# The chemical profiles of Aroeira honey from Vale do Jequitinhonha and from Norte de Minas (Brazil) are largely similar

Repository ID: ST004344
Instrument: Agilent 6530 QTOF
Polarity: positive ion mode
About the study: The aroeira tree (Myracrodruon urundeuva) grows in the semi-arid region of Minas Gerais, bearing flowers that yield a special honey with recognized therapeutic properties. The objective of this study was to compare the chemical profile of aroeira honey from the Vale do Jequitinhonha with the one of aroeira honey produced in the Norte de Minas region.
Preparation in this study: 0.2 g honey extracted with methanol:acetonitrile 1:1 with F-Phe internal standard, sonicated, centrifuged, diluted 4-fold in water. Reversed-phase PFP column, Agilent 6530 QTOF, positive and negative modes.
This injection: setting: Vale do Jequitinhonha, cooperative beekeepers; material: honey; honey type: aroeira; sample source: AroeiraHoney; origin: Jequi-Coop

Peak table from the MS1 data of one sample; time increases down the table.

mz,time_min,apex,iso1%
265.022,10.30,1.3e3,-
315.154,10.30,1.3e3,-
135.080,10.30,1.3e3,-
323.135,10.30,1.2e3,-
137.094,10.30,1.2e3,-
167.107,10.31,1.4e3,-
288.124,10.31,1.2e3,-
309.128,10.31,1.1e3,-
152.016,10.33,2.0e3,-
141.959,10.33,1.6e3,-
356.111,10.33,1.5e3,-
382.147,10.33,1.3e3,-
217.108,10.33,1.0e3,-
216.124,10.33,9.8e2,-
367.130,10.35,1.8e3,-
155.069,10.35,1.5e3,-
153.092,10.35,1.2e3,-
373.233,10.35,1.1e3,-
359.231,10.35,9.8e2,-
435.180,10.36,1.1e3,-
241.106,10.36,2.1e3,-
137.096,10.36,1.7e3,-
361.140,10.36,1.7e3,-
329.174,10.36,1.2e3,-
265.026,10.36,1.2e3,-
441.295,10.36,1.1e3,-
265.102,10.36,9.9e2,-
367.065,10.37,1.7e3,-
269.133,10.37,1.1e3,-
395.158,10.37,1.1e3,-
130.065,10.38,1.9e3,-
201.122,10.38,1.6e3,-
365.106,10.38,1.2e3,-
223.067,10.38,9.8e2,-
161.133,10.40,1.1e3,-
149.096,10.41,3.3e3,-
207.099,10.41,2.5e3,-
112.955,10.41,1.7e3,-
105.034,10.41,1.4e3,-
121.101,10.41,2.5e3,-
165.127,10.41,2.0e3,-
315.153,10.41,1.8e3,-
150.128,10.41,1.3e3,-
289.119,10.41,1.1e3,-
166.088,10.41,1.1e3,-
351.172,10.42,1.8e3,-
147.117,10.42,1.3e3,-
327.138,10.42,1.2e3,-
520.335,10.43,1.6e3,-
215.126,10.43,1.2e3,-
503.307,10.43,1.2e3,-
139.007,10.43,1.2e3,-
109.065,10.43,1.2e3,-
303.145,10.43,1.1e3,-
183.093,10.44,2.7e3,-
124.991,10.44,1.8e3,-
321.093,10.44,1.6e3,-
219.057,10.44,1.5e3,-
227.109,10.44,9.8e2,-
197.070,10.45,2.1e3,-
373.150,10.45,1.9e3,-
211.005,10.45,1.6e3,-
293.100,10.45,1.6e3,-
179.061,10.45,1.3e3,-
407.227,10.45,1.0e3,-
263.129,10.46,2.9e3,-
229.017,10.46,1.8e3,-
287.109,10.46,1.7e3,-
126.968,10.46,1.0e3,-
263.126,10.46,3.7e3,-
195.033,10.46,3.3e3,-
200.060,10.46,2.2e3,-
312.164,10.46,2.0e3,-
371.155,10.46,1.8e3,-
387.134,10.46,1.6e3,-
353.153,10.46,1.2e3,-
235.027,10.46,1.2e3,-
277.144,10.46,1.1e3,-
139.075,10.46,1.1e3,-
307.114,10.46,1.0e3,-
123.116,10.47,3.3e3,-
365.094,10.47,2.3e3,-
333.183,10.47,1.6e3,-
343.173,10.47,1.6e3,-
328.141,10.47,1.4e3,-
273.099,10.47,1.2e3,-
114.090,10.47,1.1e3,-
533.218,10.47,1.0e3,-
121.027,10.48,1.6e3,-
138.090,10.48,1.6e3,-
111.080,10.48,1.4e3,-
194.115,10.48,1.2e3,-
313.174,10.48,1.1e3,-
393.110,10.49,2.0e3,-
167.063,10.49,1.5e3,-
213.068,10.49,1.3e3,-
217.108,10.49,9.9e2,-
333.154,10.50,2.1e3,-
315.158,10.50,1.7e3,-
150.123,10.50,1.2e3,-
539.269,10.50,1.2e3,-
249.147,10.50,1.1e3,-
184.087,10.50,1.1e3,-
144.981,10.50,1.1e3,-
335.098,10.51,2.3e3,-
209.153,10.51,1.8e3,-
374.195,10.51,1.2e3,-
501.183,10.51,1.1e3,-
120.079,10.51,9.8e2,-
449.178,10.52,2.3e3,-
355.130,10.52,2.3e3,-
125.096,10.52,1.1e3,-
197.049,10.53,3.0e3,-
199.064,10.53,1.9e3,-
167.035,10.53,1.7e3,-
201.125,10.53,1.5e3,-
303.177,10.53,1.5e3,-
249.108,10.53,1.1e3,-
287.141,10.53,9.9e2,-
111.045,10.54,1.6e3,-
241.141,10.54,1.4e3,-
149.095,10.54,1.2e3,-
181.074,10.54,1.0e3,-
217.105,10.55,1.6e3,-
158.997,10.55,1.1e3,-
311.104,10.56,2.6e3,-
121.029,10.56,2.4e3,-
240.945,10.56,1.7e3,-
317.117,10.56,1.2e3,-
268.112,10.56,1.1e3,-
173.081,10.57,2.3e3,-
477.202,10.57,1.8e3,-
427.151,10.57,1.1e3,-
329.171,10.58,1.9e3,-
301.194,10.58,1.4e3,-
281.098,10.58,1.3e3,-
287.109,10.58,1.0e3,-
217.107,10.59,2.6e3,-
303.180,10.59,1.4e3,-
126.969,10.59,1.3e3,-
155.070,10.59,1.2e3,-
111.087,10.59,1.1e3,-
441.300,10.59,1.1e3,-
339.135,10.60,2.7e3,-
388.131,10.60,1.8e3,-
401.155,10.60,1.3e3,-
251.126,10.61,4.0e3,16
165.054,10.61,1.8e3,-
265.025,10.61,1.5e3,-
240.094,10.61,1.2e3,-
116.139,10.61,9.8e2,-
335.103,10.62,2.4e3,-
251.022,10.62,2.2e3,-
391.285,10.62,2.1e3,37
460.274,10.62,1.6e3,-
349.182,10.62,1.1e3,-
261.122,10.63,2.0e3,-
123.116,10.63,1.6e3,-
443.246,10.63,1.2e3,-
363.126,10.63,1.2e3,-
501.187,10.63,1.1e3,-
189.052,10.63,1.0e3,-
348.086,10.63,9.9e2,-
205.017,10.63,3.0e3,-
109.064,10.63,2.2e3,-
136.111,10.63,1.5e3,-
279.158,10.63,1.5e3,-
245.076,10.63,1.4e3,-
371.162,10.64,1.6e3,-
371.127,10.65,1.8e3,-
517.226,10.65,1.7e3,-
151.112,10.65,1.5e3,-
292.142,10.65,1.3e3,-
114.092,10.65,1.2e3,-
345.154,10.66,3.1e3,29
169.122,10.66,2.3e3,-
361.145,10.66,1.2e3,-
180.147,10.66,1.1e3,-
709.254,10.66,1.1e3,-
277.104,10.66,1.1e3,-
327.145,10.67,1.8e3,-
303.179,10.67,1.2e3,-
237.110,10.67,1.1e3,-
308.087,10.67,1.1e3,-
210.123,10.67,1.1e3,-
159.087,10.67,1.0e3,-
165.091,10.68,1.8e3,-
401.161,10.68,1.6e3,-
105.034,10.68,1.3e3,-
456.182,10.68,1.1e3,-
159.083,10.68,1.1e3,-
227.114,10.68,1.0e3,-
209.114,10.69,4.1e3,-
547.200,10.69,2.6e3,-
314.130,10.69,2.2e3,-
564.361,10.69,1.6e3,-
167.067,10.69,1.4e3,-
152.982,10.69,1.3e3,-
110.070,10.69,1.2e3,-
223.094,10.69,1.1e3,-
